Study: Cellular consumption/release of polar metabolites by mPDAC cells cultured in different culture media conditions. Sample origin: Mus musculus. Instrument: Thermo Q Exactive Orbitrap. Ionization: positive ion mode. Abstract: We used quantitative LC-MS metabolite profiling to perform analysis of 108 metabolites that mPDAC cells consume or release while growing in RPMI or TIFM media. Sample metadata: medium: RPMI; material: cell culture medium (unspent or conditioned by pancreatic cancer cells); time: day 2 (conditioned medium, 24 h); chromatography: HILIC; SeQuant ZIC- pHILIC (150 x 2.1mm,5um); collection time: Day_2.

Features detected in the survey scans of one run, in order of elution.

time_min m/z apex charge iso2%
10.48 76.076 1.6e5 - -
10.48 356.372 1.5e5 - -
10.48 229.119 1.3e5 - -
10.48 306.182 1.3e5 - -
10.48 245.197 1.2e5 - -
10.48 165.625 1.1e5 - -
10.48 273.147 1.0e5 - -
10.50 183.121 6.4e5 - -
10.50 153.060 5.2e5 - -
10.50 194.104 3.7e5 - -
10.50 159.077 2.7e5 - -
10.50 121.088 2.6e5 - -
10.50 215.103 1.7e5 - -
10.50 553.891 1.6e5 - -
10.50 203.103 1.4e5 - -
10.50 260.075 1.3e5 - -
10.50 85.208 1.3e5 - -
10.50 138.114 1.3e5 - -
10.50 163.108 1.2e5 - -
10.50 123.041 1.1e5 - -
10.50 149.024 1.1e5 - -
10.50 74.223 1.1e5 - -
10.50 433.242 1.1e5 - -
10.50 130.465 9.6e4 - -
10.52 296.157 5.5e5 - -
10.52 242.136 2.9e5 - -
10.52 257.163 2.0e5 - -
10.52 285.120 1.8e5 - -
10.52 90.092 1.7e5 - -
10.52 165.114 1.7e5 - -
10.52 464.246 1.4e5 - -
10.52 254.115 1.3e5 - -
10.52 166.094 1.2e5 - -
10.52 180.117 1.1e5 - -
10.52 152.034 9.7e4 - -
10.52 74.205 6.3e4 - -
10.54 128.071 5.7e5 - -
10.54 162.613 4.6e5 - -
10.54 129.066 2.9e5 - -
10.54 259.141 2.2e5 - -
10.54 257.081 1.7e5 - -
10.54 356.075 1.4e5 - -
10.54 126.055 1.1e5 - -
10.54 115.990 8.6e4 - -
10.54 279.160 8.1e4 - -
10.54 326.196 6.8e4 - -
10.54 440.386 6.8e4 - -
10.56 150.086 6.4e5 - -
10.56 158.101 1.3e5 - -
10.56 384.323 1.2e5 - -
10.56 469.807 8.1e4 - -
10.58 202.071 1.7e5 - -
10.58 180.045 9.7e4 - -
10.58 157.061 9.3e4 - -
10.58 244.119 8.0e4 - -
10.58 411.560 7.6e4 - -
10.60 438.071 3.2e5 - -
10.60 167.093 2.6e5 - -
10.60 346.101 2.0e5 - -
10.60 335.052 1.3e5 - -
10.60 216.036 1.3e5 - -
10.60 319.074 1.1e5 - -
10.60 459.962 1.0e5 - -
10.60 201.124 1.0e5 - -
10.60 360.002 9.4e4 - -
10.60 255.187 9.0e4 - -
10.60 250.093 8.4e4 - -
10.60 188.467 7.1e4 - -
10.60 170.688 6.3e4 - -
10.60 87.056 5.3e4 - -
10.62 296.213 4.5e5 - -
10.62 290.137 3.1e5 - -
10.62 310.133 1.1e5 - -
10.62 306.132 8.0e4 - -
10.62 136.097 7.8e4 - -
10.62 242.159 7.2e4 - -
10.64 91.050 5.5e5 - -
10.64 178.009 3.8e5 - -
10.64 76.031 2.5e5 - -
10.64 160.041 2.1e5 - -
10.64 161.075 1.9e5 - -
10.64 175.072 1.7e5 - -
10.64 116.035 1.7e5 - -
10.64 173.117 1.2e5 - -
10.64 172.153 7.6e4 - -
10.64 156.027 7.4e4 - -
10.64 319.061 6.2e4 - -
10.64 383.218 5.8e4 - -
10.64 224.291 5.3e4 - -
10.64 151.063 5.0e4 - -
10.64 82.048 5.0e4 - -
10.66 179.085 5.2e5 - -
10.66 120.048 4.5e5 - -
10.66 88.040 2.6e5 - -
10.66 280.134 1.3e5 - -
10.66 223.049 1.1e5 - -
10.66 262.144 1.0e5 - -
10.66 460.053 9.8e4 - -
10.66 438.379 9.4e4 - -
10.66 74.024 9.3e4 - -
10.66 111.056 8.3e4 - -
10.68 138.063 2.3e5 - -
10.68 139.056 1.5e5 - -
10.68 138.066 1.4e5 - -
10.68 184.731 7.4e4 - -
10.68 482.406 7.4e4 - -
10.68 89.071 6.9e4 - -
10.70 341.055 2.6e5 - -
10.70 325.171 2.3e5 - -
10.70 337.042 1.9e5 - -
10.70 273.120 1.8e5 - -
10.70 145.098 1.7e5 - -
10.70 174.088 1.0e5 - -
10.70 142.087 8.3e4 - -
10.70 359.024 7.1e4 - -
10.70 286.201 7.1e4 - -
10.72 277.029 2.0e5 - -
10.72 184.109 5.7e4 - -
10.74 255.047 3.2e5 - -
10.74 147.085 1.1e5 - -
10.74 198.053 8.6e4 - -
10.74 195.079 6.7e4 - -
10.74 416.216 6.1e4 - -
10.74 114.092 5.5e4 - -
10.76 104.110 3.1e5 - -
10.76 332.096 1.7e5 - -
10.76 204.005 1.4e5 - -
10.76 185.129 1.1e5 - -
10.76 104.116 8.6e4 - -
10.76 299.185 8.5e4 - -
10.76 113.175 8.2e4 - -
10.76 298.102 7.8e4 - -
10.76 113.171 7.5e4 - -
10.76 254.144 7.2e4 - -
10.78 300.188 6.6e5 - -
10.78 321.151 4.3e5 - -
10.78 104.104 2.8e5 - -
10.78 131.118 2.8e5 - -
10.78 213.090 2.4e5 - -
10.78 113.159 2.3e5 - -
10.78 104.112 1.4e5 - -
10.78 258.139 1.4e5 - -
10.78 317.167 1.1e5 - -
10.78 274.093 1.0e5 - -
10.78 238.200 8.5e4 - -
10.78 309.116 5.8e4 - -
10.78 208.109 4.7e4 - -
10.80 146.027 1.4e5 - -
10.80 173.092 1.1e5 - -
10.80 647.128 9.7e4 3 -
10.80 235.072 9.0e4 - -
10.80 163.095 5.1e4 - -
10.82 109.124 4.8e5 - -
10.82 178.092 3.3e5 - -
10.82 245.114 2.0e5 - -
10.82 642.173 1.6e5 - -
10.82 237.137 1.4e5 - -
10.82 197.042 8.4e4 - -
10.82 669.111 7.4e4 - -
10.82 195.155 6.4e4 - -
10.82 526.432 6.1e4 - -
10.82 186.107 5.7e4 - -
10.82 224.307 4.8e4 - -
10.84 285.169 4.9e5 - -
10.84 283.154 3.7e5 - -
10.84 625.147 1.5e5 - -
10.84 160.097 1.2e5 - -
10.84 322.911 8.6e4 - -
10.84 103.062 7.8e4 - -
10.84 662.510 7.3e4 - -
10.84 96.096 6.9e4 - -
10.84 123.056 6.8e4 - -
10.84 145.986 6.3e4 - -
10.84 141.066 5.9e4 - -
10.84 168.946 5.6e4 - -
10.84 131.082 5.6e4 - -
10.86 298.053 3.2e5 - -
10.86 113.160 2.2e5 - -
10.86 182.085 1.5e5 - -
10.86 335.157 1.5e5 - -
10.86 230.140 1.2e5 - -
10.86 320.035 1.0e5 - -
10.86 360.151 9.7e4 - -
10.86 104.119 9.4e4 - -
10.86 113.153 8.8e4 - -
10.86 299.136 8.7e4 - -
10.86 104.093 5.7e4 - -
10.86 104.122 5.6e4 - -
10.88 112.157 3.1e5 - -
10.88 104.099 1.1e5 - -
10.88 305.146 1.1e5 - -
10.88 191.141 8.0e4 - -
10.88 203.053 7.9e4 - -
10.88 100.076 6.7e4 - -
10.88 157.170 6.2e4 - -
10.88 316.189 6.2e4 - -
10.88 130.061 5.9e4 - -
10.88 252.145 5.5e4 - -
10.90 128.954 3.4e5 - -
10.90 175.119 1.5e5 - -
10.90 400.888 1.3e5 - -
10.90 310.311 1.2e5 - -
10.90 114.161 1.2e5 - -
10.90 205.082 7.3e4 - -
10.90 313.200 6.9e4 - -
10.90 351.152 6.3e4 - -
10.90 193.095 5.5e4 - -
10.90 138.092 4.7e4 - -
10.92 261.122 4.3e5 1 -
10.92 263.136 3.9e5 - -
10.92 306.182 7.0e4 - -
10.92 424.047 6.7e4 - -
10.92 360.325 4.9e4 - -
10.94 286.153 3.8e5 - -
10.94 283.123 1.2e5 - -
10.94 275.174 1.0e5 - -
10.94 424.061 8.3e4 - -
10.94 865.327 5.8e4 - -
10.94 335.056 5.7e4 - -
10.94 208.128 5.1e4 - -
10.96 365.106 2.0e5 - -
10.96 300.109 1.2e5 - -
10.96 332.134 1.0e5 - -
10.96 98.072 8.8e4 - -
10.96 79.990 7.8e4 - -
10.96 405.200 6.5e4 - -
10.98 310.152 4.2e5 - -
10.98 299.116 7.3e4 - -
10.98 282.170 7.0e4 - -
10.98 92.071 6.9e4 - -
10.98 309.149 5.8e4 - -
10.98 171.186 5.4e4 - -
10.98 180.075 5.2e4 - -
10.98 119.082 5.1e4 - -
10.98 268.143 4.8e4 - -
11.00 306.978 2.3e5 - -
11.00 304.028 8.7e4 - -
11.00 122.081 7.1e4 - -
11.00 74.024 6.2e4 - -
11.00 167.082 6.1e4 - -
11.00 294.207 5.9e4 - -
11.00 235.081 5.9e4 - -
11.00 158.118 5.5e4 - -
11.00 209.178 5.3e4 - -
11.00 753.782 5.0e4 - -
11.00 438.380 4.9e4 - -
11.00 326.010 4.7e4 - -
11.00 286.992 4.7e4 - -
11.02 240.128 2.9e5 - -
11.02 377.146 2.4e5 - -
11.02 271.182 1.8e5 - -
11.02 318.199 1.5e5 - -
11.02 324.219 1.3e5 - -
11.02 160.181 9.7e4 - -
11.02 358.224 5.4e4 - -
11.02 320.005 5.2e4 - -
11.04 284.996 5.8e5 - -
11.04 525.021 1.3e5 - -
11.04 372.191 1.1e5 - -
11.04 265.098 1.0e5 - -
11.04 104.067 8.1e4 - -
11.04 547.002 5.7e4 - -
11.04 183.113 4.8e4 - -
11.04 568.984 4.8e4 - -
11.06 271.028 4.0e5 - -
11.06 278.988 2.4e5 - -
11.06 189.135 1.4e5 - -
11.06 481.056 1.4e5 - -
11.06 242.030 1.3e5 - -
11.06 271.190 1.1e5 - -
11.06 302.148 9.4e4 - -
11.06 212.161 8.4e4 - -
11.06 452.120 5.8e4 - -
11.06 662.502 5.1e4 - -
11.06 293.010 4.9e4 - -
11.08 232.141 3.9e5 - -
11.08 139.098 2.3e5 - -
11.08 314.215 1.5e5 - -
11.08 266.110 1.3e5 - -
11.08 163.098 1.3e5 - -
11.08 303.178 1.3e5 - -
11.08 241.044 9.4e4 - -
11.08 307.162 8.1e4 - -
11.08 84.064 6.6e4 - -
11.08 133.098 6.0e4 - -
11.08 239.150 5.0e4 - -
11.10 240.168 3.9e5 - -
11.10 299.196 1.1e5 - -
11.10 349.213 9.9e4 - -
11.10 306.188 8.9e4 - -
11.10 140.082 8.7e4 - -
11.10 120.012 8.0e4 - -
11.10 151.984 7.3e4 - -
11.10 231.098 6.9e4 - -
11.10 131.163 6.4e4 - -
11.10 74.024 6.2e4 - -
11.10 471.219 6.0e4 - -
11.10 101.116 5.8e4 - -
11.10 146.044 5.0e4 - -
11.12 288.177 5.5e5 - -
11.12 271.134 1.4e5 - -
11.12 382.973 7.6e4 - -
11.12 238.059 6.2e4 - -
11.12 295.114 6.0e4 - -
11.12 287.193 5.9e4 - -
11.12 680.480 4.9e4 - -
11.12 416.216 4.7e4 - -
11.14 243.120 3.6e5 - -
11.14 136.043 2.2e5 - -
11.14 306.132 2.0e5 - -
11.14 235.093 1.9e5 - -
11.14 212.106 1.3e5 - -
11.14 122.027 1.1e5 - -
11.14 164.931 9.1e4 - -
11.14 383.179 6.3e4 - -
11.14 306.182 5.9e4 - -
11.14 137.055 5.7e4 - -
11.14 289.140 5.4e4 - -
11.14 97.992 4.8e4 - -
11.16 250.093 7.6e4 - -
11.16 260.077 7.5e4 - -
11.16 300.892 5.6e4 - -
11.16 318.125 5.5e4 - -
11.26 414.885 6.9e4 - -
11.26 557.861 5.6e4 - -
11.26 400.902 5.0e4 - -
11.28 438.843 3.1e5 - -
11.28 336.895 2.9e5 - -
11.28 433.888 2.9e5 - -
11.28 353.921 1.9e5 - -
11.28 531.865 1.2e5 - -
11.28 629.842 9.7e4 - -
11.28 536.821 8.3e4 - -
11.28 671.798 6.8e4 - -
11.28 414.897 6.2e4 - -
11.30 416.861 3.1e5 - -
11.30 676.752 6.2e4 - -
11.32 460.825 7.4e4 - -
11.32 634.797 6.5e4 - -
11.32 534.857 4.9e4 - -
11.34 252.081 9.9e4 - -
11.34 239.150 4.9e4 - -
11.36 436.880 7.9e4 - -
11.38 358.877 2.1e5 - -
11.40 218.125 4.5e5 1 -
11.40 338.902 9.5e4 - -
11.40 237.088 8.7e4 - -
11.42 478.836 1.3e5 - -
11.46 471.220 1.9e5 1 -
11.46 212.087 8.5e4 - -
11.49 213.088 4.9e4 - -
11.51 247.141 5.2e5 1 -
11.51 380.859 1.1e5 - -
11.51 458.862 5.3e4 - -
11.53 198.098 1.2e5 - -
11.55 244.080 2.9e5 - -
11.55 203.053 2.8e5 - -
11.55 318.125 4.9e4 - -
11.57 272.126 2.8e5 - -
11.57 240.926 1.7e5 - -
11.61 293.146 2.0e5 - -
11.63 140.156 2.5e5 - -
11.63 337.114 1.4e5 - -
11.63 182.124 8.7e4 - -
11.63 156.102 4.9e4 - -
11.65 134.118 6.6e5 - -
11.65 363.169 2.9e5 1 -
11.65 337.200 2.9e5 - -
11.65 440.150 2.8e5 - -
11.65 359.155 1.8e5 - -
11.65 278.124 1.2e5 - -
11.65 337.218 1.1e5 - -
11.65 203.114 6.7e4 - -
11.65 865.318 6.4e4 - -
11.65 350.415 5.9e4 - -
11.65 217.130 5.9e4 - -
11.65 120.012 5.7e4 - -
11.65 337.091 5.6e4 - -
11.65 98.820 5.5e4 - -
11.67 159.539 1.1e5 - -
11.67 548.261 8.0e4 - -
11.67 300.893 7.6e4 - -
11.67 259.191 7.5e4 - -
11.67 294.447 7.2e4 - -
11.67 521.114 6.7e4 - -
11.67 159.479 5.9e4 - -
11.67 216.124 5.7e4 - -
11.67 221.040 5.4e4 - -
11.67 586.853 5.3e4 - -
11.67 128.709 5.2e4 - -
11.67 167.082 5.0e4 - -
11.67 216.328 5.0e4 - -
11.67 245.195 5.0e4 - -
11.67 149.337 4.8e4 - -
11.69 247.104 1.5e5 - -
11.69 301.151 1.2e5 - -
11.69 662.498 8.1e4 - -
11.69 278.212 7.2e4 - -
11.69 341.008 7.1e4 - -
11.69 222.118 7.0e4 - -
